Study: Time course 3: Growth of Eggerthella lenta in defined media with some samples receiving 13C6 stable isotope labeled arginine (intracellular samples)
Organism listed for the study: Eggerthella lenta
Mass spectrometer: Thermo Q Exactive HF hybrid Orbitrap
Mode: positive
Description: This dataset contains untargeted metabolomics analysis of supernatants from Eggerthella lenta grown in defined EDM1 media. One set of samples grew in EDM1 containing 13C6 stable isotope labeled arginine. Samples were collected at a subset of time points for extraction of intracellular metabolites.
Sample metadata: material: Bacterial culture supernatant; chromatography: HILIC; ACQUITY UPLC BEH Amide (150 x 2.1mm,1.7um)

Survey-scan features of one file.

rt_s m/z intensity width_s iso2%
306 127.0980 5.9e5 4 -
306 214.0300 3.0e5 8 -
306 178.0353 5.1e4 40 -
307 87.0918 5.7e5 50 -
307 214.1156 1.8e5 4 -
307 136.0619 1.7e5 71 -
307 98.0602 7.2e4 36 -
307 214.0568 6.1e4 3 -
307 178.1594 4.5e4 15 -
307 196.2196 7.9e4 41 -
307 184.5399 5.4e4 31 -
307 371.3157 5.0e4 14 -
307 150.1278 4.7e4 25 -
307 156.1021 4.6e4 43 -
308 119.0857 7.4e4 115 -
308 331.9167 4.2e4 14 -
309 77.0389 6.5e5 4 -
309 198.1769 2.8e5 26 -
309 94.0653 6.1e4 26 -
309 215.1087 4.9e4 5 -
309 200.0746 4.7e4 12 -
309 218.0911 4.5e4 89 -
309 196.1804 2.1e5 56 -
309 142.0039 1.9e5 108 -
309 113.1074 9.6e4 37 -
309 99.0134 6.8e4 5 -
309 196.1181 6.7e4 27 -
310 157.1337 7.8e4 17 -
310 137.0459 2.0e5 4 -
310 182.9930 1.2e5 13 -
310 117.1023 1.0e5 66 -
310 129.1023 1.0e5 100 -
310 198.1961 9.0e4 26 -
310 196.2220 6.7e4 4 -
311 77.0389 6.2e5 3 -
311 214.1294 5.9e4 8 -
311 103.0867 4.4e4 15 -
311 141.9285 4.4e4 15 -
311 195.1857 4.4e4 10 -
312 214.1123 2.2e5 10 -
312 101.0962 9.3e4 39 -
312 99.0137 7.4e4 2 -
312 74.0940 7.6e4 10 -
313 84.0445 5.9e4 51 -
313 60.0446 7.0e5 14 -
313 86.0601 1.9e5 19 -
313 214.0601 9.6e4 12 -
313 99.0917 8.4e4 4 -
313 98.0136 6.1e4 25 -
313 225.2050 4.2e4 9 -
314 77.0389 6.1e5 3 -
314 144.0656 1.2e5 105 -
314 96.9612 5.9e4 11 -
314 343.2121 5.4e4 15 -
314 170.1289 4.8e4 60 -
314 215.1052 1.1e5 14 -
315 75.0999 4.3e5 7 -
315 214.1260 7.4e4 15 -
315 182.9948 7.1e4 8 -
315 99.0137 5.8e4 5 -
315 118.0687 5.8e4 10 -
315 133.0319 4.2e4 48 -
316 145.0973 1.0e5 64 -
316 196.1191 6.8e4 11 -
316 220.1703 5.7e4 110 -
316 109.0225 4.3e4 15 -
316 73.0649 4.0e5 21 -
316 214.1492 3.1e5 4 -
316 209.0923 7.0e4 11 -
316 233.1218 6.6e4 19 -
317 61.0399 4.8e5 19 -
317 214.0338 3.2e5 11 -
317 183.9849 7.1e4 13 -
317 114.9671 4.8e4 20 -
317 405.8244 4.5e4 13 -
317 196.1531 6.1e4 7 -
318 60.0446 6.4e5 3 -
318 88.1122 1.8e5 22 -
318 99.0136 7.0e4 3 -
318 210.1848 4.3e4 28 -
318 73.0649 3.9e5 26 -
318 92.0370 3.1e5 22 -
318 141.9523 9.8e4 19 -
320 166.0727 1.2e5 4 -
320 197.1678 1.1e5 28 -
320 198.1600 6.6e4 25 -
320 168.1383 4.8e4 25 -
320 338.3420 4.3e4 15 -
321 77.0389 7.1e5 2 -
321 141.9652 8.9e4 12 -
322 214.0740 5.2e5 67 -
322 119.0856 7.5e4 38 -
322 99.0138 6.2e4 13 -
322 200.0745 4.6e4 12 -
322 214.9716 1.7e5 4 -
322 213.2127 1.6e5 3 -
322 213.2076 9.2e4 13 -
322 214.9772 8.2e4 7 -
322 209.9459 5.7e4 50 -
322 228.2321 5.3e4 12 -
322 159.0266 4.9e4 24 -
323 202.1801 1.0e5 4 -
323 102.0550 1.0e5 24 -
323 169.0972 6.6e4 5 -
323 126.0551 4.3e4 41 -
323 214.0297 2.5e5 5 -
323 148.0983 6.6e4 55 -
323 158.0190 5.0e4 6 -
323 78.0421 4.6e4 8 -
324 214.1455 2.8e5 6 -
324 246.2427 4.4e4 9 -
324 214.0636 1.5e5 7 -
324 97.0761 9.2e4 12 -
324 224.9885 4.8e4 11 -
324 196.1446 4.2e4 14 -
326 87.0442 4.4e4 18 -
326 91.0417 4.2e4 12 -
327 158.0240 1.4e5 14 -
327 196.1557 8.0e4 20 -
327 131.1181 3.5e5 67 -
327 104.1071 1.3e5 8 -
327 106.0499 4.6e4 6 -
328 214.1429 1.2e5 2 -
328 228.1051 7.4e4 152 -
328 182.9938 6.8e4 7 -
328 127.0868 5.8e4 39 -
328 107.0493 1.1e5 4 -
328 213.2137 1.0e5 5 -
328 76.0758 5.6e4 6 -
329 134.0812 1.3e5 4 -
329 215.1038 1.1e5 9 -
329 198.1939 9.1e4 4 -
329 182.9757 6.5e4 10 -
329 231.1029 5.3e4 5 -
329 241.2280 4.4e4 7 -
330 159.1129 3.3e5 66 -
330 60.0576 1.2e5 31 -
330 141.9652 7.5e4 8 -
330 392.2467 7.1e4 31 -
330 89.0597 6.6e4 94 -
330 540.3311 5.3e4 8 -
330 100.0774 5.2e4 16 -
330 184.1446 5.0e4 24 -
330 196.1495 4.5e4 8 -
331 196.1867 6.8e4 23 -
331 61.0398 4.4e5 13 -
331 110.0602 4.0e5 5 -
331 214.0298 2.8e5 8 -
331 121.0649 2.2e5 4 -
331 196.1176 5.8e4 10 -
332 214.0334 3.2e5 9 -
332 196.1591 2.4e5 75 -
332 214.1190 1.1e5 7 -
332 106.0499 6.0e4 2 -
332 200.0746 4.7e4 8 -
332 159.0266 4.4e4 6 -
332 84.0557 4.9e4 4 -
332 128.0820 4.4e4 20 -
333 70.0652 2.1e5 3 -
333 150.0584 1.9e5 35 -
333 214.1292 7.8e4 9 -
334 214.1504 2.1e5 4 -
334 78.0423 5.2e4 11 -
334 214.1329 4.8e4 5 -
335 90.0914 3.4e5 4 -
335 254.2235 5.0e4 58 -
335 175.0868 4.7e4 4 -
336 130.0976 6.3e5 2 -
336 128.1183 1.4e5 22 -
336 77.0389 5.9e5 3 -
336 87.0918 5.8e5 11 -
336 70.0652 4.3e5 2 -
336 270.0975 1.3e5 3 -
336 198.1954 8.0e4 15 -
336 170.0925 7.4e4 3 -
336 182.9952 5.1e4 10 -
337 90.0550 3.8e5 16 -
337 214.0603 9.4e4 6 -
337 196.2198 7.1e4 25 -
337 98.5121 5.8e5 18 -
337 198.1769 2.5e5 12 -
337 223.0544 4.9e4 60 -
337 206.0852 4.3e4 5 -
338 75.0999 4.2e5 7 -
338 196.1831 1.5e5 14 -
338 148.0428 1.1e5 22 -
338 74.0996 7.4e4 2 -
338 190.1230 5.3e4 94 -
338 355.8768 5.1e4 54 -
338 78.0422 4.7e4 4 -
338 89.0712 4.6e4 25 -
339 214.1466 3.0e5 8 -
339 60.0640 3.0e5 56 -
339 196.1601 2.5e5 96 -
339 199.1813 2.3e5 330 -
339 152.0474 7.7e4 59 -
339 76.0394 6.9e4 7 -
339 277.8603 5.3e4 77 -
339 116.9719 4.2e4 10 -
339 131.1010 7.2e5 4 -
339 127.1231 4.2e5 4 -
339 131.0947 1.4e5 4 -
340 78.0422 4.9e4 7 -
341 185.1651 3.4e5 4 -
341 214.0339 2.7e5 5 -
342 77.0389 6.8e5 10 -
342 214.1497 2.6e5 9 -
342 197.1679 1.0e5 16 -
342 118.0674 8.0e4 8 -
343 134.1177 3.6e5 73 -
343 158.0350 5.1e4 6 -
343 100.9322 7.4e4 11 -
343 231.1302 6.0e4 6 -
344 112.0506 1.5e5 4 -
344 214.9771 7.8e4 15 -
345 214.1088 3.9e5 5 -
345 196.1868 6.5e4 10 -
345 216.0734 4.8e4 5 -
345 241.2040 3.6e5 5 -
345 214.0568 8.0e4 4 -
345 258.1270 7.1e4 56 -
345 141.9521 4.2e4 7 -
346 214.0499 6.8e4 5 -
346 74.0995 6.6e4 4 -
347 88.0758 3.4e5 4 -
347 214.0349 2.6e5 14 -
348 70.0652 3.5e5 4 -
348 73.0761 1.5e5 5 -
348 197.1678 8.4e4 5 -
348 152.0707 3.5e5 4 -
348 134.0601 1.4e5 3 -
348 214.1226 9.7e4 5 -
348 214.0603 9.4e4 10 -
348 213.9700 4.2e4 13 -
349 60.0569 2.3e5 3 -
349 214.0636 1.7e5 3 -
349 196.1178 5.8e4 23 -
350 196.1554 8.5e4 19 -
350 78.0422 4.8e4 6 -
350 562.3437 4.8e4 24 -
350 214.0464 4.7e4 5 -
350 61.0398 3.4e5 14 -
350 75.0998 3.1e5 3 -
350 113.0710 8.9e4 9 -
350 118.0672 6.5e4 6 -
350 196.2217 5.8e4 15 -
350 584.3573 5.4e4 20 -
350 294.1734 5.1e4 22 -
350 371.3161 4.6e4 62 -
351 116.1071 2.7e5 120 -
351 196.1518 6.3e4 9 -
351 231.1027 5.9e4 3 -
352 197.1681 9.0e4 3 -
352 214.2111 5.1e4 9 -
353 87.0917 5.3e5 5 -
353 90.0550 3.8e5 10 -
353 88.0757 2.7e5 12 -
353 151.0867 1.6e5 3 -
353 146.0813 1.1e5 86 -
353 198.1961 7.6e4 5 -
353 234.1152 6.2e4 102 -
353 141.9652 4.9e4 8 -
353 214.1278 4.8e4 10 -
353 106.0499 4.3e4 16 -
353 214.0317 3.1e5 17 -
353 110.0200 1.2e5 6 -
353 235.1185 1.2e5 5 -
353 158.0347 5.5e4 17 -
353 197.1291 4.3e4 5 -
355 228.0978 2.6e5 4 -
355 214.9712 1.5e5 4 -
355 213.2132 1.4e5 4 -
355 214.1377 5.3e4 11 -
355 70.0652 3.3e5 7 -
355 128.9508 6.1e4 17 -
355 260.1510 4.8e4 46 -
355 158.0190 4.3e4 4 -
356 73.0761 1.6e5 6 -
356 196.1205 6.6e4 10 -
356 240.2067 6.7e4 39 -
356 314.1809 4.6e4 5 -
357 154.1088 4.9e5 4 -
357 213.2074 7.6e4 9 -
357 200.0742 5.5e4 17 -
358 198.1768 2.5e5 20 -
358 214.1437 1.8e5 11 -
358 119.0856 6.9e4 18 -
358 216.0742 6.9e4 3 -
358 206.0668 4.7e4 42 -
358 159.0263 4.3e4 3 -
358 172.1194 4.7e5 3 -
358 140.9962 1.0e5 6 -
358 314.8500 8.8e4 86 -
358 324.1841 4.6e4 21 -
359 198.1961 7.3e4 7 -
359 198.1939 6.2e4 7 -
360 77.0389 7.0e5 6 -
360 214.1122 2.7e5 8 -
360 73.0761 1.7e5 6 -
360 214.0637 1.3e5 4 -
360 343.2120 4.2e4 44 -
360 61.0398 3.1e5 6 -
362 90.0913 1.2e5 3 -
362 84.0808 1.2e5 12 -
362 214.1189 8.4e4 13 -
363 77.0389 7.1e5 9 -
363 198.1768 2.5e5 5 -
363 265.1773 9.8e4 31 -
363 214.0531 8.3e4 20 -
363 90.0914 3.3e5 3 -
363 132.1132 3.1e5 3 -
363 61.0398 2.7e5 3 -
363 196.2190 6.1e4 11 -
363 159.0265 4.8e4 6 -
364 83.0604 9.0e4 45 -
364 141.9612 5.1e4 5 -
365 90.0550 4.3e5 15 -
365 196.1829 1.1e5 6 -
365 214.2055 4.2e4 11 -
365 70.0652 3.3e5 10 -
365 60.0446 3.3e5 6 -
365 120.0656 2.7e5 93 -
365 106.0498 4.6e4 4 -
366 93.0739 8.7e4 133 -
367 70.0652 2.5e5 14 -
367 95.0492 1.7e5 8 -
367 214.1228 1.0e5 8 -
367 231.1029 7.2e4 9 -
367 214.0466 6.1e4 7 -
367 216.0734 4.9e4 5 -
368 214.1503 1.8e5 6 -
368 343.2120 4.2e4 3 -
369 61.0398 2.7e5 7 -
369 215.1048 9.9e4 11 -
369 140.0899 9.8e4 4 -
369 198.1947 7.4e4 20 -
369 245.1866 6.1e4 3 -
370 98.0714 4.9e5 3 -
370 117.0790 1.9e5 2 -
370 221.0926 1.1e5 4 -
370 196.1834 9.2e4 29 -
370 78.0422 6.5e4 18 -
370 213.8670 4.7e4 6 -
370 228.2326 4.3e4 15 -
370 214.0704 3.9e5 3 -
370 214.1122 1.5e5 3 -
370 214.9715 1.5e5 14 -
370 213.2130 1.4e5 5 -
370 214.0422 5.9e4 10 -
370 214.1332 5.1e4 12 -
371 269.0883 5.7e5 4 -
371 291.0703 1.8e5 4 -
371 214.1156 1.4e5 10 -
371 313.1254 6.8e4 3 -
371 314.1460 6.5e4 5 -
371 196.2224 6.0e4 7 -
371 369.0133 5.7e4 4 -
372 73.0761 1.8e5 9 -
372 328.1367 1.3e5 3 -
372 119.0856 6.4e4 13 -
372 61.0529 3.2e5 3 -
372 173.1400 4.1e4 3 -
373 214.0317 3.3e5 22 -
373 214.0673 1.8e5 5 -
373 215.1036 1.1e5 16 -
373 214.9773 9.6e4 26 -
373 196.1203 6.7e4 22 -
373 213.9744 5.3e4 39 -
374 87.0918 7.2e5 6 -
374 159.0266 5.0e4 11 -
374 200.0744 4.7e4 15 -
374 75.0999 4.1e5 15 -
374 214.1497 2.8e5 4 -
374 88.0757 2.6e5 8 -
374 198.1769 2.4e5 7 -
374 61.0398 2.1e5 2 -
374 213.2076 1.0e5 28 -
374 74.0932 5.5e4 10 -
375 74.0994 7.6e4 6 -
375 207.1129 6.4e5 4 -
376 214.1448 3.0e5 12 -
376 76.0757 1.8e5 3 -
376 221.0926 1.6e5 4 -
376 214.1298 1.1e5 6 -
376 198.1957 7.9e4 23 -
376 214.0472 6.6e4 6 -
377 196.1615 2.1e5 27 -
377 60.0640 1.9e5 17 -
377 73.0761 1.8e5 12 -
377 218.1535 4.5e4 48 -
377 61.0398 2.0e5 8 -
379 90.0550 4.2e5 3 -
379 214.2043 5.5e4 17 -
379 106.0499 5.0e4 9 -
379 194.1387 5.0e4 23 -
379 78.0422 4.9e4 7 -
380 106.0863 1.2e5 6 -
381 75.1000 4.2e5 4 -
381 214.1264 6.6e4 8 -
381 223.0543 5.6e4 10 -
